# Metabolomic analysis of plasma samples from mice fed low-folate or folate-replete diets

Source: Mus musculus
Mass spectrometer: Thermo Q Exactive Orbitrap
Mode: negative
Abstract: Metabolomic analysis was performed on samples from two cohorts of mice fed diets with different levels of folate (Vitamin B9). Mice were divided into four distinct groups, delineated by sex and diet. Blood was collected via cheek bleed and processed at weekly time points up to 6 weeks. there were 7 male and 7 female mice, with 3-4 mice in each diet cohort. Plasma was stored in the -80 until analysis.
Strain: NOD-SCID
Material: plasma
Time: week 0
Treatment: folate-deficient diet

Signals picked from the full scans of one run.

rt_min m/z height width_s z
8.79 129.020 6.1e5 14 1
8.81 215.033 1.4e8 10 1
8.83 170.834 2.4e6 20 -
8.83 168.837 1.4e6 17 -
8.83 113.025 1.4e6 8 -
8.83 172.830 1.3e6 22 -
8.85 132.868 5.9e6 16 -
8.85 134.866 5.5e6 28 -
8.85 169.834 1.9e6 7 -
8.85 167.837 1.4e6 6 -
8.85 171.832 8.7e5 6 -
8.85 88.040 7.3e5 3 -
8.87 118.051 3.0e6 7 1
8.87 292.073 9.8e5 12 1
8.89 366.110 7.0e6 32 -
8.89 89.025 4.5e6 28 -
8.89 242.080 1.5e6 14 1
8.91 113.025 1.9e6 5 -
8.91 369.111 8.7e5 32 -
8.95 118.051 2.3e6 9 -
8.95 171.007 2.3e6 10 -
8.95 318.097 1.1e6 10 1
8.95 256.096 7.6e5 10 1
8.97 154.063 1.6e7 16 1
8.97 163.074 5.9e6 17 -
8.97 123.902 1.1e6 6 -
8.98 130.062 3.1e6 10 1
8.98 387.166 5.6e5 8 -
9.00 195.051 4.5e7 10 1
9.00 383.101 1.5e7 9 1
9.00 382.105 3.6e6 9 -
9.00 310.126 1.2e6 10 1
9.00 399.096 5.5e5 7 1
9.02 88.041 7.1e6 13 1
9.02 85.030 6.7e5 10 -
9.04 165.041 2.4e6 12 1
9.04 130.051 1.7e6 10 1
9.04 353.090 1.5e6 9 1
9.06 101.024 1.5e6 18 -
9.08 113.025 3.6e6 10 -
9.08 227.115 1.2e6 12 1
9.12 131.035 5.9e5 18 1
9.16 113.025 4.3e6 8 1
9.16 179.056 3.1e6 15 1
9.16 170.834 2.2e6 10 1
9.16 101.025 1.8e6 13 1
9.16 168.837 1.4e6 10 -
9.16 293.011 1.3e6 15 1
9.16 123.902 1.3e6 13 -
9.16 359.120 8.3e5 10 1
9.16 119.035 7.9e5 16 1
9.18 89.025 4.9e6 14 -
9.18 71.014 1.7e6 15 -
9.18 143.035 1.0e6 15 1
9.18 87.009 5.8e5 35 -
9.18 95.014 5.5e5 14 -
9.20 161.046 2.1e6 24 1
9.20 85.030 1.1e6 13 -
9.20 546.173 9.4e5 14 -
9.22 367.106 2.9e7 32 1
9.22 547.169 4.5e6 14 1
9.22 445.083 1.2e6 24 1
9.23 71.014 1.4e6 6 -
9.25 123.902 1.5e6 5 -
9.27 128.036 3.1e6 6 -
9.27 132.868 2.7e6 22 -
9.29 325.126 5.3e6 9 1
9.29 313.114 2.2e6 8 1
9.29 361.008 1.2e6 13 1
9.29 307.115 7.8e5 10 1
9.31 145.062 6.7e7 10 1
9.31 127.051 6.1e6 9 1
9.31 126.003 1.7e6 5 -
9.31 167.044 8.4e5 15 -
9.33 123.902 1.7e6 12 -
9.33 292.059 1.4e6 8 1
9.33 188.104 7.9e5 12 1
9.37 125.900 6.6e5 92 -
9.39 271.004 2.3e6 20 -
9.41 89.025 2.0e6 90 -
9.41 131.046 8.5e5 5 -
9.43 124.008 8.3e7 16 1
9.43 125.011 1.9e6 15 -
9.43 125.007 6.1e5 16 -
9.45 249.022 2.1e6 13 -
9.45 121.030 9.2e5 14 -
9.45 79.957 6.4e5 15 -
9.47 466.124 2.0e6 15 1
9.47 165.020 1.5e6 12 1
9.47 341.110 9.0e5 13 1
9.50 123.902 1.5e6 28 -
9.50 131.046 1.4e6 10 1
9.50 499.052 7.0e5 10 1
9.52 245.013 1.6e7 13 1
9.58 273.008 8.7e5 15 1
9.64 223.799 5.9e5 89 -
9.64 170.834 5.8e5 14 1
9.66 161.046 1.9e6 8 1
9.66 172.958 8.6e5 8 -
9.68 188.057 1.3e6 12 1
9.70 195.051 4.5e6 15 1
9.72 104.035 3.0e6 5 -
9.72 217.083 6.2e5 12 1
9.74 166.055 1.4e6 185 -
9.74 896.910 7.4e5 21 2
9.74 186.005 7.3e5 11 1
9.74 114.020 5.9e5 12 -
9.76 172.958 1.2e6 12 -
9.78 284.099 6.9e5 8 1
9.80 104.035 5.8e6 7 1
9.80 152.060 1.4e6 4 -
9.80 278.001 7.7e5 8 -
9.80 74.025 6.4e5 11 -
9.82 286.061 3.4e6 9 1
9.82 131.083 2.8e6 4 -
9.82 108.043 1.3e6 8 -
9.82 166.018 6.4e5 9 -
9.84 174.089 3.0e6 4 -
9.84 214.049 2.2e6 11 1
9.91 146.046 1.6e7 10 1
9.91 152.060 1.0e7 10 -
9.91 128.036 2.6e6 10 1
9.91 134.049 1.5e6 10 -
9.91 147.043 5.9e5 12 -
9.95 131.083 1.8e7 10 1
9.95 174.089 1.2e7 10 1
9.95 349.185 1.4e6 9 1
9.95 132.086 1.0e6 10 1
9.95 371.167 1.0e6 9 1
9.95 247.094 8.0e5 11 1
9.97 123.902 1.2e6 80 -
9.97 196.071 7.5e5 15 1
9.97 130.051 5.6e5 11 -
9.99 174.041 8.3e6 11 1
10.05 160.062 9.8e5 11 1
10.07 147.030 2.4e6 11 1
10.07 171.007 9.4e5 4 -
10.09 137.041 1.1e7 8 -
10.09 159.030 1.6e6 12 1
10.11 132.030 5.2e6 11 1
10.17 171.007 3.3e6 9 1
10.17 132.868 8.9e5 8 -
10.21 224.024 1.3e6 9 1
10.29 172.958 2.6e6 7 -
10.29 232.925 7.0e5 25 -
10.31 274.105 3.8e6 11 1
10.33 94.981 4.7e6 27 -
10.33 154.948 1.4e6 12 -
10.35 147.030 2.7e6 6 -
10.35 129.020 1.1e6 6 -
10.37 172.958 2.6e6 15 -
10.37 193.036 1.0e6 12 1
10.37 132.868 8.8e5 18 -
10.37 303.132 7.9e5 11 1
10.42 117.019 3.1e6 9 1
10.44 147.030 4.3e6 9 1
10.50 129.020 2.5e6 9 -
10.50 179.056 7.5e5 11 1
10.54 94.981 4.5e6 79 -
10.56 191.020 3.2e6 22 1
10.56 129.020 2.7e6 8 1
10.56 87.009 1.4e6 23 1
10.56 209.031 5.7e5 25 1
10.66 101.024 6.1e6 6 1
10.66 239.017 1.1e6 14 -
10.70 145.015 1.3e7 11 1
10.76 96.970 5.2e6 4 -
10.78 78.959 2.3e6 5 -
10.86 96.970 2.0e7 9 1
10.86 78.959 3.6e6 14 -
10.86 414.847 2.6e6 11 1
10.86 512.823 2.0e6 11 1
10.86 334.880 2.0e6 20 1
10.86 314.906 1.2e6 22 -
10.86 158.926 9.6e5 12 -
10.86 216.929 8.9e5 38 -
10.86 412.883 6.7e5 16 -
10.88 194.947 1.1e7 12 1
10.88 176.936 9.1e6 12 1
10.88 292.924 2.1e6 12 -
10.90 193.036 5.8e5 22 -
10.94 96.970 1.6e7 5 1
10.94 179.056 1.9e6 11 1
10.98 238.977 5.9e5 11 -
11.03 133.014 3.2e7 9 1
11.03 96.970 1.3e7 13 -
11.03 115.004 2.9e6 12 1
11.09 89.025 1.4e6 93 -
11.13 236.903 1.1e6 36 -
11.15 254.914 1.6e6 36 -
11.17 135.030 8.8e5 7 -
11.21 314.881 7.6e5 19 -
11.25 174.947 1.4e6 49 -
11.27 135.030 6.3e6 5 -
11.37 135.030 9.2e6 9 1
11.37 207.015 1.7e6 14 1
11.48 234.914 7.9e5 48 -
11.50 259.023 7.5e5 11 1
11.56 425.082 6.6e6 12 1
11.56 428.085 6.0e5 12 -
11.60 184.986 5.5e5 21 1
11.64 368.060 1.8e6 12 1
11.66 302.148 6.2e5 11 1
11.70 274.141 8.1e5 11 1
11.74 94.981 3.7e6 8 -
11.78 885.556 1.0e6 69 -
11.86 886.560 5.5e5 67 -
11.90 172.958 9.3e5 45 -
11.94 230.997 1.9e6 14 1
12.02 199.970 6.2e6 15 1
12.02 203.977 7.5e5 15 -
12.06 611.148 2.3e6 11 1
12.06 617.156 9.1e5 11 1
12.18 88.988 1.3e6 8 1
12.22 96.960 2.2e6 4 -
12.24 351.058 2.8e6 6 1
12.25 252.915 1.2e6 8 -
12.25 91.022 7.9e5 216 -
12.25 118.942 6.1e5 9 -
12.29 336.859 7.5e5 14 -
12.33 216.910 3.5e6 14 -
12.33 174.938 1.9e6 12 -
12.33 123.902 9.2e5 113 -
12.33 111.009 6.7e5 5 -
12.35 96.960 5.2e7 9 1
12.35 194.928 3.5e7 9 1
12.35 236.884 6.1e5 9 -
12.41 314.865 5.9e5 12 1
12.43 173.009 5.0e6 12 1
12.43 129.020 2.8e6 12 1
12.45 391.033 6.0e5 6 1
12.47 294.994 3.1e6 13 1
12.47 293.998 7.8e5 13 -
12.49 372.972 2.7e6 7 1
12.49 371.975 6.9e5 7 -
12.51 191.020 9.7e7 15 1
12.51 111.009 8.2e6 15 1
12.51 254.982 2.8e6 15 1
12.51 87.009 7.4e5 9 1
12.53 212.990 6.6e5 14 1
12.60 96.970 6.4e5 19 -
12.62 89.025 1.0e6 308 -
12.66 131.083 6.5e5 22 -
12.66 96.970 6.4e5 54 -
12.76 94.981 3.8e6 61 -
12.84 173.009 1.1e6 6 -
12.92 154.948 7.0e5 18 -
12.94 166.055 1.2e6 23 -
13.02 172.958 1.7e6 36 -
13.02 154.948 7.7e5 7 -
13.08 94.981 3.6e6 13 -
13.10 166.055 1.3e6 11 -
13.26 94.981 3.3e6 5 -
13.50 91.022 6.8e5 10 -
13.54 145.098 2.7e6 22 1
13.60 91.022 6.3e5 6 -
13.89 172.958 7.1e5 8 -
13.91 94.981 3.2e6 6 -
13.99 94.981 3.1e6 8 -
14.09 369.199 1.2e6 18 1
14.11 131.083 3.9e6 18 1
14.11 94.981 3.3e6 18 -
14.11 195.087 8.5e5 29 -
14.13 173.105 1.2e7 20 1
14.15 183.113 1.5e6 19 -
14.21 91.022 8.9e5 284 -
14.29 94.981 3.1e6 5 -
14.33 166.055 1.0e6 8 -
14.43 94.981 3.1e6 6 -
14.71 94.981 3.1e6 18 -
14.86 94.981 3.0e6 5 -
14.98 172.958 1.4e6 64 -
15.20 172.958 1.6e6 16 -
15.30 112.937 6.8e5 11 -
15.40 154.948 9.7e5 62 -
15.42 166.055 1.3e6 72 -
15.44 94.981 3.2e6 5 -
15.49 94.981 3.3e6 19 -
15.67 166.055 1.2e6 9 -
15.79 238.892 7.8e5 18 -
15.83 94.981 3.3e6 11 -
15.87 172.958 2.2e6 39 -
15.97 94.981 3.3e6 15 -
16.01 94.981 3.1e6 5 -
16.03 172.958 2.5e6 13 -
16.19 94.981 3.3e6 18 -
16.25 166.055 1.3e6 52 -
16.28 94.981 3.1e6 5 -
16.44 94.981 3.2e6 7 -
16.48 172.958 2.7e6 7 1
16.62 94.981 3.3e6 22 -
16.78 154.948 1.3e6 121 -
16.80 166.055 1.3e6 7 -
16.80 232.925 6.9e5 135 -
16.82 172.958 2.7e6 28 -
16.90 166.055 1.2e6 6 -
17.04 94.981 3.3e6 27 -
17.15 166.055 1.3e6 13 -
17.17 172.958 2.6e6 38 -
17.33 166.055 1.2e6 24 -
17.41 94.981 3.2e6 9 -
17.57 162.961 9.4e5 13 -
17.65 94.981 3.2e6 18 -
17.69 166.958 6.8e5 4 -
17.75 89.025 6.6e5 31 -
17.77 96.988 1.7e6 6 -
17.81 94.981 2.8e6 9 -
17.85 140.978 1.3e7 25 -
17.85 441.865 1.2e6 17 -
17.85 228.944 5.7e5 15 -
17.85 376.907 5.7e5 15 -
17.87 188.940 4.4e7 21 1
17.87 206.950 1.4e7 22 -
17.87 559.816 1.9e6 15 -
17.87 579.812 1.5e6 15 1
17.87 80.012 1.2e6 12 -
17.87 82.975 8.3e5 20 -
17.87 484.851 7.6e5 16 -
17.87 310.936 6.9e5 16 -
17.87 864.723 5.9e5 14 -
17.87 877.713 5.7e5 18 -
17.88 166.958 5.8e6 17 -
17.88 184.968 4.5e6 25 1
17.88 246.943 1.4e6 18 -
17.88 272.922 1.3e6 20 -
17.88 453.851 1.1e6 14 1
17.88 652.792 1.1e6 15 -
17.88 526.829 8.9e5 14 -
17.88 908.712 5.8e5 15 -
17.88 897.709 5.7e5 17 -
17.90 228.932 8.8e7 20 1
17.90 162.960 7.9e7 22 1
17.90 400.869 4.9e7 17 1
17.90 294.904 4.6e7 18 1
17.90 440.861 2.2e7 17 -
17.90 268.925 1.5e7 18 1
17.90 367.883 1.2e7 16 1
17.90 546.825 7.1e6 15 1
17.90 718.765 4.0e6 15 1
17.90 665.781 1.6e6 16 1
17.90 368.385 1.4e6 14 2
17.90 791.744 1.3e6 11 1
17.90 204.971 1.1e6 21 -
17.90 270.943 8.3e5 20 -
17.92 334.897 5.0e7 18 1
17.92 122.968 3.8e7 23 1
17.92 347.887 1.5e7 16 1
17.92 506.833 1.3e7 16 1
17.92 612.800 1.1e7 15 1
17.92 312.915 1.0e7 20 -
17.92 100.986 9.8e6 27 1
17.92 824.730 7.4e6 15 1
17.92 930.694 3.6e6 15 -
17.92 632.796 1.8e6 15 1
17.92 202.953 1.6e6 20 -
17.92 738.761 1.6e6 14 -
17.92 348.388 1.3e6 15 2
17.92 144.976 1.3e6 23 -
17.92 844.728 9.6e5 14 1
17.92 442.865 7.2e5 16 -
17.92 970.688 5.5e5 11 -
17.94 96.988 2.2e6 20 -
17.94 771.748 1.5e6 14 -
17.94 314.900 1.4e6 16 -
17.94 145.984 1.1e6 21 -
17.94 190.944 5.7e5 21 -
17.96 685.779 1.6e6 15 1
17.96 401.370 1.1e6 16 -
18.00 122.971 5.6e5 6 -
18.13 146.987 1.1e6 6 -
18.17 384.895 6.5e5 11 1
18.19 318.923 6.7e5 13 -
18.19 278.930 5.7e5 13 -
18.21 212.959 1.5e6 12 1
18.23 146.987 1.7e6 8 -
18.25 310.878 1.3e6 13 1
18.25 350.871 8.0e5 12 1
18.25 416.843 6.6e5 11 1
18.27 94.981 3.1e6 23 -
18.27 244.906 2.1e6 17 1
18.29 204.914 3.7e6 17 1
18.29 166.055 9.0e5 12 -
18.29 160.950 8.2e5 5 -
18.33 178.934 1.0e6 18 -
18.33 182.932 6.9e5 18 1
18.35 326.852 8.2e5 17 1
18.37 138.942 2.3e6 18 -
18.37 260.880 1.6e6 16 1
18.37 156.952 8.1e5 19 -
18.39 94.981 3.2e6 12 -
18.39 160.950 1.8e6 6 -
18.39 342.826 7.1e5 16 1
18.41 116.960 6.8e6 18 1
18.41 220.888 4.0e6 14 1
18.41 72.970 2.3e6 16 -
18.41 276.854 1.1e6 14 1
18.41 154.916 1.1e6 13 -
18.41 198.906 8.8e5 13 1
18.41 139.976 7.5e5 17 -
18.43 236.862 2.6e6 13 1
18.43 95.986 1.4e6 18 -
18.49 94.981 3.2e6 13 -
18.57 72.970 1.3e6 11 -
18.65 166.055 1.0e6 13 -
18.75 94.981 3.1e6 12 -
18.80 166.055 1.1e6 9 -
18.90 94.981 3.0e6 15 -
18.96 166.055 1.2e6 17 -
19.26 94.981 3.0e6 30 -
19.38 172.958 2.0e6 33 -
19.59 94.981 3.1e6 9 -
19.69 154.948 1.1e6 47 -
19.73 94.981 3.0e6 13 -
